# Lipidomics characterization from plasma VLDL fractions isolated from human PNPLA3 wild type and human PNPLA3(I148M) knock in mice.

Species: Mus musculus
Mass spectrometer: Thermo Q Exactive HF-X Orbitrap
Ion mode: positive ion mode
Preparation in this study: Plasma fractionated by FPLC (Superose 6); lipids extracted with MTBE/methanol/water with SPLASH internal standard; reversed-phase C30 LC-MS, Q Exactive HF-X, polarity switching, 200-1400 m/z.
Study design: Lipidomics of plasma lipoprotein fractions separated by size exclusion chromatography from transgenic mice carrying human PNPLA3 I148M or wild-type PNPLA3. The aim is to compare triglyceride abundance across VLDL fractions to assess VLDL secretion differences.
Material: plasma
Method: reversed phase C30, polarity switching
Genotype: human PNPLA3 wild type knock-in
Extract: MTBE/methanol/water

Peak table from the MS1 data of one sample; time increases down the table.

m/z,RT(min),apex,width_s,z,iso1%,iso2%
488.3586,2.15,2.0e5,20,1,40,-
528.4111,2.15,1.8e5,12,-,-,-
484.3847,2.17,2.3e5,11,-,-,-
444.3321,2.17,2.0e5,14,-,-,-
440.3585,2.19,2.4e5,10,-,-,-
501.4626,2.20,4.7e5,14,1,28,-
416.2676,2.20,2.3e5,13,-,-,-
319.2842,2.20,2.2e5,18,-,-,-
396.3322,2.22,2.6e5,10,-,-,-
269.2087,2.25,3.4e5,10,-,-,-
332.3310,2.26,8.9e5,12,1,27,-
460.2939,2.26,2.8e5,14,1,31,-
504.3201,2.29,3.3e5,13,1,33,-
458.8234,2.29,2.2e5,11,-,-,-
247.2267,2.29,1.8e5,10,-,-,-
548.3466,2.31,3.9e5,14,-,-,-
590.3217,2.31,3.8e5,12,1,40,-
592.3724,2.31,3.7e5,10,1,29,-
502.3491,2.31,2.7e5,7,2,47,-
343.3681,2.31,2.6e5,9,-,-,-
448.3415,2.31,2.3e5,9,-,-,-
596.3352,2.32,4.3e5,11,1,44,-
898.6116,2.32,3.9e5,13,1,44,-
513.4197,2.32,2.8e5,20,-,-,-
425.2144,2.34,5.2e5,10,1,30,-
403.2325,2.34,4.0e5,10,1,26,-
480.3353,2.34,3.6e5,14,2,61,-
636.3991,2.34,2.6e5,9,1,40,-
325.3577,2.34,2.4e5,10,-,-,-
780.5102,2.34,1.6e5,25,-,-,-
512.3354,2.35,2.4e5,10,-,-,-
692.4583,2.35,1.9e5,13,-,-,-
458.3221,2.37,3.9e5,14,1,20,-
604.4053,2.37,2.1e5,18,-,-,-
736.4846,2.37,1.7e5,35,-,-,-
424.3423,2.38,8.0e5,9,1,26,-
633.4329,2.38,1.7e5,13,-,-,-
854.5845,2.40,1.1e6,13,1,43,14
387.3943,2.40,1.1e6,9,-,-,-
820.5170,2.40,2.3e5,14,1,34,-
548.2749,2.40,1.6e5,10,-,-,-
214.2166,2.41,8.2e5,133,-,-,-
355.9342,2.41,4.8e5,103,-,-,-
648.4319,2.41,2.2e5,11,-,-,-
205.1295,2.41,2.2e5,67,-,-,-
776.4913,2.41,1.8e5,16,-,-,-
566.3221,2.43,8.1e5,12,1,31,-
724.5117,2.43,5.8e5,14,1,24,-
554.2881,2.43,4.2e5,8,1,48,-
329.2107,2.43,1.9e5,11,-,-,-
732.4646,2.44,2.3e5,11,-,-,-
369.3839,2.46,2.2e5,14,-,-,-
699.4091,2.46,2.0e5,10,-,-,-
354.3366,2.46,1.9e5,57,-,-,-
681.4885,2.46,1.8e5,14,-,-,-
572.3349,2.47,6.6e5,10,1,31,-
683.4347,2.49,2.2e5,14,-,-,-
224.8227,2.49,1.7e5,26,-,-,-
445.4365,2.50,4.5e5,18,1,34,-
520.3772,2.50,3.9e5,14,-,-,-
226.1743,2.54,2.3e5,49,-,-,-
429.4051,2.55,2.0e5,10,-,-,-
413.4100,2.56,1.1e6,29,1,32,-
570.3563,2.56,7.2e5,14,-,-,-
507.3298,2.58,4.5e5,12,-,-,-
485.3471,2.58,3.2e5,11,-,-,-
551.3563,2.58,2.9e5,12,1,45,-
595.3824,2.58,2.8e5,8,1,40,-
529.3732,2.58,2.4e5,9,-,-,-
311.2191,2.58,2.3e5,9,-,-,-
306.2635,2.58,2.2e5,9,-,-,-
639.4088,2.58,2.1e5,14,-,-,-
283.2631,2.58,2.0e5,17,-,-,-
611.3564,2.58,1.8e5,12,-,-,-
353.9360,2.59,9.1e5,183,-,-,-
530.2880,2.59,2.4e5,8,-,-,-
289.2372,2.59,2.4e5,9,-,-,-
297.2402,2.59,1.8e5,24,-,-,-
486.3793,2.61,1.8e5,14,-,-,-
560.8747,2.64,1.7e5,11,-,-,-
441.3203,2.65,4.3e5,12,-,-,-
463.3031,2.65,3.8e5,12,-,-,-
283.2245,2.65,2.1e5,16,-,-,-
442.3524,2.69,3.1e5,11,1,23,-
397.2948,2.70,6.6e5,12,1,27,-
419.2767,2.70,4.8e5,12,1,28,-
560.3750,2.70,2.7e5,24,-,-,-
310.2739,2.70,2.3e5,11,-,-,-
275.2369,2.72,3.6e5,11,1,22,-
398.3264,2.72,2.9e5,11,1,33,-
293.2473,2.73,9.9e5,11,1,22,-
315.2294,2.73,6.8e5,10,1,20,-
538.3592,2.73,5.0e5,15,2,55,-
266.2842,2.73,2.2e5,12,-,-,-
516.3462,2.75,7.7e5,14,2,63,-
1014.6597,2.75,2.5e5,13,1,66,-
338.3053,2.75,2.2e5,10,-,-,-
227.1278,2.75,2.1e5,11,-,-,-
508.3403,2.76,1.1e6,11,1,29,-
228.2323,2.78,4.7e5,9,1,13,-
736.5214,2.78,2.4e5,15,1,46,-
494.3337,2.79,5.8e5,10,2,59,-
970.6325,2.79,5.0e5,15,1,59,22
692.4951,2.79,3.6e5,14,1,38,-
928.6122,2.79,1.9e5,14,-,-,-
926.6061,2.85,1.1e6,15,1,58,-
648.4688,2.85,4.1e5,16,1,41,-
284.3310,2.87,3.4e5,9,-,-,-
604.4425,2.88,4.9e5,20,1,30,-
496.3068,2.88,1.9e5,5,-,-,-
496.2969,2.90,3.6e5,9,-,-,-
560.4161,2.93,4.3e5,19,1,39,-
496.3744,2.93,1.7e5,5,-,-,-
503.4785,2.96,4.0e5,9,1,28,-
516.3900,2.96,3.7e5,16,1,36,-
286.3103,2.99,3.8e5,9,1,19,-
356.3522,3.00,1.0e6,8,1,24,-
732.5475,3.00,2.6e5,20,-,-,-
720.4539,3.00,1.8e5,11,-,-,-
472.3635,3.03,2.5e5,18,1,41,-
428.3372,3.05,1.7e5,11,-,-,-
689.5248,3.06,1.7e5,16,-,-,-
601.4722,3.07,1.8e5,17,-,-,-
251.1501,3.09,2.0e5,15,-,-,-
311.2554,3.12,3.3e5,29,-,-,-
528.3926,3.12,2.9e5,5,-,-,-
384.3471,3.13,2.2e5,19,-,-,-
268.1096,3.13,2.2e5,7,-,-,-
415.4253,3.15,6.4e5,10,1,39,-
242.2841,3.15,4.1e5,7,-,-,-
269.0646,3.15,2.1e5,9,-,-,-
580.2927,3.16,8.5e5,8,-,-,-
479.3322,3.16,4.3e5,9,-,-,-
586.3087,3.16,3.7e5,10,-,-,-
654.2959,3.16,3.2e5,9,-,-,-
315.1772,3.16,3.1e5,10,-,-,-
306.3004,3.16,2.1e5,12,-,-,-
496.1362,3.18,9.0e5,9,1,28,-
540.3782,3.18,4.5e5,7,-,-,-
610.3726,3.18,3.4e5,9,-,-,-
493.0362,3.18,2.4e5,12,-,-,-
507.3256,3.18,2.4e5,5,-,-,-
283.0801,3.18,2.4e5,16,-,-,-
515.3132,3.19,1.0e6,8,2,68,-
1013.6541,3.19,9.5e5,5,1,62,-
765.9886,3.19,4.8e5,5,-,-,-
224.8186,3.19,4.2e5,10,-,-,-
762.9796,3.19,4.1e5,3,-,-,-
499.6762,3.19,2.4e5,12,-,-,-
285.1671,3.19,2.4e5,12,-,-,-
496.5554,3.21,4.8e5,10,1,47,-
312.3257,3.21,4.0e5,8,-,-,-
485.4682,3.21,2.4e5,5,-,-,-
513.4190,3.21,2.3e5,17,-,-,-
266.1473,3.21,1.7e5,15,-,-,-
331.1721,3.21,1.7e5,7,-,-,-
478.3298,3.22,9.4e5,10,-,-,-
496.4319,3.22,6.4e5,5,-,-,-
224.8224,3.22,3.9e5,12,-,-,-
673.5294,3.22,2.6e5,27,-,-,-
469.3936,3.22,2.3e5,9,-,-,-
580.3609,3.23,3.5e5,20,-,-,-
512.4163,3.25,7.4e5,262,-,-,-
268.1096,3.25,2.4e5,12,-,-,-
547.3589,3.25,2.3e5,15,-,-,-
591.4307,3.25,1.9e5,3,-,-,-
240.1145,3.25,1.7e5,5,-,-,-
224.0118,3.26,2.0e5,12,-,-,-
251.1114,3.26,1.9e5,17,-,-,-
572.3710,3.30,3.0e5,13,-,-,-
331.0314,3.31,2.2e5,105,-,-,-
424.3632,3.33,7.9e5,17,1,23,-
274.2013,3.33,2.0e5,223,-,-,-
469.3134,3.36,3.3e5,8,-,-,-
808.5417,3.36,2.5e5,9,-,-,-
380.3371,3.37,6.2e5,22,-,-,-
594.3772,3.37,5.2e5,18,-,-,-
502.3738,3.37,2.8e5,13,-,-,-
242.2477,3.37,2.6e5,9,-,-,-
488.3253,3.39,2.7e5,11,-,-,-
360.3624,3.39,2.2e5,15,-,-,-
652.4181,3.39,2.1e5,7,-,-,-
579.3501,3.39,1.9e5,14,-,-,-
676.4997,3.39,1.8e5,7,-,-,-
268.2997,3.40,6.1e5,10,1,20,-
532.3518,3.40,2.7e5,13,-,-,-
363.3102,3.40,2.4e5,15,-,-,-
527.3878,3.40,1.9e5,8,-,-,-
548.3715,3.41,2.8e5,11,-,-,-
595.3802,3.41,2.0e5,15,-,-,-
504.3455,3.43,1.8e5,10,-,-,-
344.0470,3.43,1.7e5,328,-,-,-
632.4732,3.45,3.5e5,8,1,35,-
319.2841,3.45,2.4e5,20,-,-,-
336.3107,3.46,3.2e5,99,-,-,-
576.3776,3.46,3.1e5,11,-,-,-
297.2400,3.48,2.9e5,11,-,-,-
764.5162,3.48,2.5e5,17,1,44,-
636.3872,3.48,1.8e5,12,-,-,-
588.4476,3.49,6.5e5,9,1,37,-
541.4508,3.49,2.7e5,57,-,-,-
620.4025,3.49,2.5e5,12,1,35,-
535.3239,3.49,1.7e5,13,-,-,-
664.4292,3.51,1.8e5,11,-,-,-
544.4212,3.55,1.2e6,8,1,34,7
480.3088,3.55,9.0e5,11,1,30,-
415.4258,3.55,6.7e5,11,1,38,-
720.4898,3.55,2.6e5,16,1,47,-
425.2873,3.57,2.8e5,15,1,21,-
420.3321,3.57,2.7e5,15,1,26,-
684.4451,3.61,4.9e5,13,1,38,-
620.3925,3.61,2.6e5,12,1,36,-
676.4633,3.61,2.3e5,19,1,51,-
540.3665,3.63,3.3e5,12,1,32,-
439.3414,3.63,2.6e5,9,-,-,-
654.3323,3.69,9.0e5,13,1,37,-
637.3056,3.69,2.9e5,13,1,37,-
632.4373,3.70,2.1e5,18,1,37,-
417.2975,3.72,5.2e5,8,1,25,-
480.3451,3.75,5.5e5,11,1,25,-
442.3164,3.76,7.1e5,13,1,25,-
588.4111,3.82,1.8e5,20,-,-,-
636.4240,3.84,1.1e6,19,-,-,-
242.0348,3.87,5.5e5,4,-,-,-
261.0659,3.87,3.2e5,5,-,-,-
226.0121,3.87,2.9e5,21,-,-,-
637.4275,3.90,4.0e5,19,-,-,-
509.3802,4.11,5.2e5,12,-,-,-
536.3717,4.12,5.9e5,14,1,30,-
358.3680,4.16,9.6e5,8,1,23,-
666.4347,4.16,4.2e5,10,1,37,-
300.2897,4.22,4.5e5,10,1,22,-
407.2558,4.24,1.7e5,10,-,-,-
312.3624,4.25,6.3e5,11,1,22,-
447.2485,4.27,1.7e5,11,-,-,-
554.1765,4.36,2.5e5,20,1,48,36
314.3417,4.50,3.0e5,9,1,23,-
428.3735,4.51,6.7e5,10,1,30,-
368.4251,4.51,1.8e5,42,-,-,-
546.3534,4.53,3.8e5,11,1,32,-
454.3898,4.63,1.8e5,10,-,-,-
550.3875,4.66,3.5e5,11,1,35,-
482.3247,4.77,2.8e5,9,1,22,-
270.3155,4.78,2.2e5,8,-,-,-
690.4342,4.78,1.8e5,14,-,-,-
275.2774,4.86,1.9e5,290,-,-,-
354.3001,4.89,1.0e6,10,1,20,-
563.3311,4.91,1.8e5,9,-,-,-
1047.7357,4.94,7.9e5,7,1,63,21
224.8155,4.94,2.6e5,11,-,-,-
682.3266,4.94,2.0e5,10,-,-,-
676.4539,4.94,1.9e5,17,-,-,-
506.3603,4.96,4.7e5,11,1,35,-
524.5897,4.96,4.6e5,10,1,30,-
524.1426,4.96,4.4e5,7,-,-,-
543.3458,4.96,3.6e5,7,2,63,-
608.3242,4.96,3.4e5,11,1,43,-
283.0803,4.96,2.5e5,23,-,-,-
266.1475,4.96,1.9e5,20,-,-,-
614.3395,4.96,1.8e5,14,-,-,-
523.9305,4.96,1.8e5,11,-,-,-
562.3275,4.97,4.3e5,9,-,-,-
674.4391,4.97,2.1e5,15,1,45,-
524.4746,5.00,2.5e5,12,-,-,-
325.2713,5.02,4.2e5,10,-,-,-
281.1220,5.02,1.9e5,20,-,-,-
268.1098,5.03,2.1e5,25,-,-,-
572.3690,5.05,1.7e5,9,-,-,-
223.0700,5.09,1.2e6,9,-,-,-
457.3051,5.09,7.3e5,7,1,26,39
408.3685,5.09,5.0e5,224,-,-,-
225.0654,5.09,4.8e5,9,-,-,-
397.2357,5.09,3.1e5,8,1,28,46
376.3185,5.09,2.8e5,21,-,-,-
350.2665,5.09,2.2e5,15,-,-,-
374.3028,5.09,1.9e5,21,-,-,-
237.0960,5.11,1.9e5,21,-,-,-
622.4085,5.20,2.9e5,23,1,33,-
364.3421,5.21,3.1e5,43,1,24,-
383.4442,5.32,5.3e5,78,-,-,-
706.4659,5.50,2.2e5,10,1,41,-
431.3843,5.64,3.3e5,16,1,27,-
539.3908,5.66,2.6e5,18,1,19,-
538.3873,5.70,8.7e5,19,-,-,-
510.3923,5.97,7.8e5,13,1,30,-
690.4712,5.97,1.8e5,19,1,45,-
339.2869,6.14,6.0e5,9,1,20,-
628.1952,6.14,3.1e5,15,1,51,35
317.3050,6.14,1.7e5,9,-,-,-
244.1908,6.25,5.7e5,128,1,13,-
255.1063,6.31,2.8e5,84,-,-,-
496.3402,6.35,5.9e5,4,-,-,-
261.0659,6.35,3.1e5,4,-,-,-
256.0868,6.35,1.8e5,5,-,-,-
328.3210,6.40,7.5e5,8,1,21,-
302.3053,6.50,2.3e5,55,-,-,-
262.1131,6.51,2.6e5,399,-,-,-
315.1225,6.53,2.1e5,70,-,-,-
310.2353,6.54,1.8e5,17,-,-,-
353.1545,6.54,1.7e5,19,-,-,-
230.9887,6.56,5.1e5,5,-,-,-
433.3050,6.56,4.4e5,7,1,28,42
430.3642,6.56,4.1e5,19,-,-,-
354.3367,6.56,3.1e5,35,-,-,-
229.1993,6.56,2.7e5,120,-,-,-
266.1728,6.56,2.5e5,18,-,-,-
739.5997,6.56,2.5e5,15,-,-,-
373.2357,6.56,2.1e5,7,-,-,-
232.9841,6.56,2.0e5,4,-,-,-
279.1064,6.56,1.7e5,18,-,-,-
415.2114,6.56,1.7e5,21,-,-,-
338.1079,6.57,3.7e5,30,-,-,-
269.0647,6.57,3.5e5,19,-,-,-
374.3028,6.57,3.1e5,18,-,-,-
365.1360,6.62,9.9e5,49,1,20,-
557.4459,6.62,2.2e5,239,-,-,-
689.5249,6.62,1.7e5,31,-,-,-
341.3526,6.65,4.4e5,7,1,26,-
756.4821,6.65,1.8e5,7,-,-,-
331.1125,6.66,2.1e5,59,-,-,-
474.3905,6.68,6.7e5,18,1,26,-
436.3421,6.68,4.1e5,18,1,33,-
384.3471,6.68,3.9e5,53,1,32,-
283.0802,6.68,2.7e5,17,-,-,-
459.3205,6.69,9.7e5,6,1,25,33
230.9887,6.69,8.1e5,5,-,-,-
406.3293,6.69,8.1e5,18,1,28,-
226.1802,6.69,6.9e5,117,-,-,-
360.1805,6.69,4.8e5,28,1,24,-
205.0596,6.69,4.1e5,6,-,-,-
232.9841,6.69,3.3e5,4,-,-,-
717.6130,6.69,3.1e5,17,1,45,-
236.1870,6.69,2.9e5,18,-,-,-
339.1390,6.69,2.7e5,14,-,-,-
467.2392,6.69,2.3e5,5,-,-,-
233.0544,6.69,2.3e5,14,-,-,-
443.1832,6.69,2.2e5,21,-,-,-
551.2411,6.69,2.2e5,15,-,-,-
237.0960,6.69,2.1e5,17,-,-,-
281.1221,6.69,1.9e5,17,-,-,-
224.0677,6.69,1.8e5,8,-,-,-
406.2931,6.69,1.7e5,8,-,-,-
699.6043,6.71,1.0e6,49,1,54,-
678.4711,6.71,8.7e5,11,1,39,-
746.6762,6.71,7.9e5,21,1,57,17
250.1778,6.71,7.5e5,26,-,-,-
702.5370,6.71,5.8e5,230,1,50,-
376.3186,6.71,4.8e5,19,-,-,-
399.2515,6.71,3.9e5,6,-,-,-
392.3130,6.71,3.5e5,8,-,-,-
343.1544,6.71,3.0e5,20,-,-,-
760.6956,6.71,2.2e5,4,-,-,-
472.4116,6.71,2.0e5,14,-,-,-
227.0631,6.71,1.8e5,7,-,-,-
231.9865,6.71,1.6e5,4,-,-,-
552.4029,6.72,4.7e5,13,-,-,-
352.3209,6.72,4.3e5,58,1,29,-
350.2665,6.72,4.1e5,17,-,-,-
282.2791,6.72,3.7e5,141,-,-,-
479.3485,6.72,3.3e5,24,1,37,-
517.2566,6.72,3.1e5,17,-,-,-
790.5899,6.72,2.9e5,68,1,53,-
336.3258,6.72,2.7e5,63,-,-,-
771.6725,6.72,2.1e5,4,-,-,-
276.1068,6.72,2.0e5,74,-,-,-
390.2978,6.72,1.7e5,19,-,-,-
761.6915,6.74,4.9e5,6,1,38,-
759.6733,6.74,3.8e5,6,-,-,-
209.1537,6.74,3.1e5,121,-,-,-
875.7574,6.74,2.9e5,6,1,68,-
786.6854,6.74,2.6e5,5,-,-,-
760.5786,6.74,2.3e5,130,-,-,-
271.2267,6.74,2.1e5,145,-,-,-
393.3204,6.74,1.9e5,60,-,-,-
540.4475,6.75,8.5e5,196,-,-,-
556.4424,6.75,6.1e5,304,-,-,-
739.5737,6.75,5.2e5,47,1,51,16
760.6668,6.75,4.3e5,11,-,-,-
615.4878,6.75,3.7e5,229,-,-,-
776.5735,6.75,1.9e5,46,-,-,-
375.3471,6.79,2.8e5,6,-,-,-
740.4868,6.79,2.0e5,8,1,52,-
658.5105,6.81,8.4e5,234,-,-,-
392.3735,6.81,2.6e5,9,-,-,-
270.2427,6.81,2.0e5,123,-,-,-
397.3290,6.81,1.8e5,5,-,-,-
454.2928,6.84,4.6e5,26,1,32,-
429.2402,6.84,2.3e5,27,-,-,-
803.5442,6.85,1.8e5,7,-,-,-
333.2998,6.88,2.9e5,361,-,-,-
628.5000,6.90,5.8e5,202,1,38,-
645.4984,6.90,2.3e5,48,-,-,-
747.5665,6.90,2.0e5,54,-,-,-
672.5261,6.91,4.7e5,205,-,-,-
688.5212,6.91,3.8e5,230,-,-,-
659.5139,6.91,3.5e5,229,-,-,-
702.4713,6.91,1.9e5,8,1,54,-
452.3948,6.93,6.6e5,200,-,-,-
600.4686,6.93,5.6e5,272,-,-,-
393.2980,6.96,7.1e5,6,1,28,-
